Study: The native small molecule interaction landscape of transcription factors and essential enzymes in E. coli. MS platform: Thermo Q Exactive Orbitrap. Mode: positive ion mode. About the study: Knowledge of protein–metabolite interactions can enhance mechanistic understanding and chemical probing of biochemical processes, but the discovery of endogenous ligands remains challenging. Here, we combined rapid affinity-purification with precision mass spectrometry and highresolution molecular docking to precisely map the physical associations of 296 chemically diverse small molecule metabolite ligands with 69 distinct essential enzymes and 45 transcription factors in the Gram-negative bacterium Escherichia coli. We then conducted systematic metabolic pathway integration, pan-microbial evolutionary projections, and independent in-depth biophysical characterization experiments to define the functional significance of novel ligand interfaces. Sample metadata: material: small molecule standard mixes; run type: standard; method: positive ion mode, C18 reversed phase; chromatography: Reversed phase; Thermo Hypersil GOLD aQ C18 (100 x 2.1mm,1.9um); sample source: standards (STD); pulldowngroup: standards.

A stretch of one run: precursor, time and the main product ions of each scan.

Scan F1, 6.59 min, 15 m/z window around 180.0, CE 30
51.941,74.61
67.936,53.86
73.029,55.37
81.070,67.33
93.070,48.07
95.086,72.95
105.034,73.34
107.086,49.19
119.951,68.07
121.101,60.01
123.080,84.28
132.959,96.00
149.023,80.62
159.013,100.00
163.977,67.14
173.078,49.98
177.956,55.32
180.101,46.95

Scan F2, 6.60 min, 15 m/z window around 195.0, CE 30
57.071,54.30
67.055,36.35
69.071,67.92
74.097,100.00
81.070,56.54
83.086,36.38
89.060,48.29
95.086,68.26
107.086,39.31
109.101,48.75
135.044,40.80
137.096,36.28
139.112,52.20
167.070,38.70
187.009,35.79
191.142,39.21
194.117,49.46
195.174,39.36

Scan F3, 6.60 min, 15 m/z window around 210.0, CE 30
57.071,61.18
67.055,29.49
69.071,45.61
80.948,30.59
81.070,45.97
83.086,29.15
95.050,44.07
95.086,48.80
107.086,34.74
109.101,36.67
141.000,83.50
149.023,100.00
158.027,50.83
171.014,42.02
201.024,44.14
202.964,97.41
209.116,40.75
209.154,50.98

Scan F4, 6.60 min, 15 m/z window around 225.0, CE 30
53.039,22.41
57.071,29.10
69.071,27.32
81.070,34.67
83.086,22.38
90.977,75.73
93.070,42.26
95.050,50.78
95.086,38.94
107.086,21.85
109.101,22.97
141.000,33.62
165.054,31.59
185.029,20.70
215.040,32.18
219.046,34.42
224.128,66.06
225.043,100.00

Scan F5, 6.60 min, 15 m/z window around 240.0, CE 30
57.071,13.43
58.066,14.79
69.071,4.75
71.086,4.96
81.070,8.12
83.086,4.54
95.086,7.57
105.034,4.91
109.102,4.48
123.117,5.47
223.063,5.75
226.893,6.91
235.169,6.48
237.054,7.54
237.079,26.83
238.082,5.16
239.070,100.00
240.073,15.81

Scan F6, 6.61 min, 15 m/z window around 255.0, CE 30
51.941,28.17
55.055,33.18
57.071,96.63
67.055,54.54
69.071,58.06
71.086,40.62
81.070,80.52
83.086,47.80
93.070,24.69
95.086,100.00
97.101,25.76
98.984,39.79
109.101,50.78
121.101,25.56
209.116,31.27
218.868,34.11
249.184,60.89
251.126,25.39

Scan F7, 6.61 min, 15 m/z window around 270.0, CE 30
55.055,17.79
57.071,100.00
67.055,32.84
69.071,24.89
71.086,67.92
81.070,43.73
83.086,27.49
85.065,4.79
85.102,39.60
88.076,5.68
95.086,65.92
96.089,5.73
97.102,24.22
109.101,30.81
111.117,9.35
123.117,12.88
137.132,5.06
218.868,12.74

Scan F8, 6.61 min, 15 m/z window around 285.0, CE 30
55.055,9.56
57.071,34.64
67.055,8.08
69.071,20.50
71.086,21.73
81.070,15.11
83.086,16.47
85.102,11.28
88.076,12.29
89.060,9.45
95.086,17.19
97.102,11.13
109.101,10.42
149.023,9.94
218.868,12.45
282.278,11.24
284.294,100.00
285.298,14.54

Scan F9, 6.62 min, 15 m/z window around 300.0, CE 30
55.055,2.95
57.071,30.00
67.055,2.18
69.070,4.03
71.086,2.48
85.102,84.57
86.105,5.26
95.086,11.02
109.101,2.38
113.096,100.00
114.100,10.00
218.868,2.81
298.311,2.75
299.061,4.91
299.221,74.61
299.292,7.54
300.225,14.81

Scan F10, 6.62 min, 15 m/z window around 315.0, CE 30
57.071,54.49
69.071,25.56
71.086,30.54
75.027,25.85
77.042,68.21
79.021,24.84
81.070,20.79
83.086,23.85
85.102,18.27
91.058,74.22
93.037,100.00
95.086,23.28
97.102,19.36
105.073,26.46
209.117,21.90
237.112,19.24
310.309,17.98
313.273,67.68

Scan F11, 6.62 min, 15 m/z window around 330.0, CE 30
57.071,2.44
75.027,45.43
76.026,2.42
81.070,2.48
93.037,100.00
94.036,5.59
95.034,4.21
95.086,2.53
111.048,2.40
115.058,2.78
325.292,48.12
326.294,15.73
327.296,3.92

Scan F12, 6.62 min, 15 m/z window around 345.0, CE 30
57.034,11.27
57.071,49.83
59.032,18.84
61.011,15.82
69.071,12.93
71.086,35.77
73.047,16.31
75.027,24.99
77.042,38.79
81.070,10.70
85.102,18.75
91.058,26.71
93.037,34.84
95.086,14.48
97.102,12.70
329.323,21.33
341.305,100.00
342.308,28.00
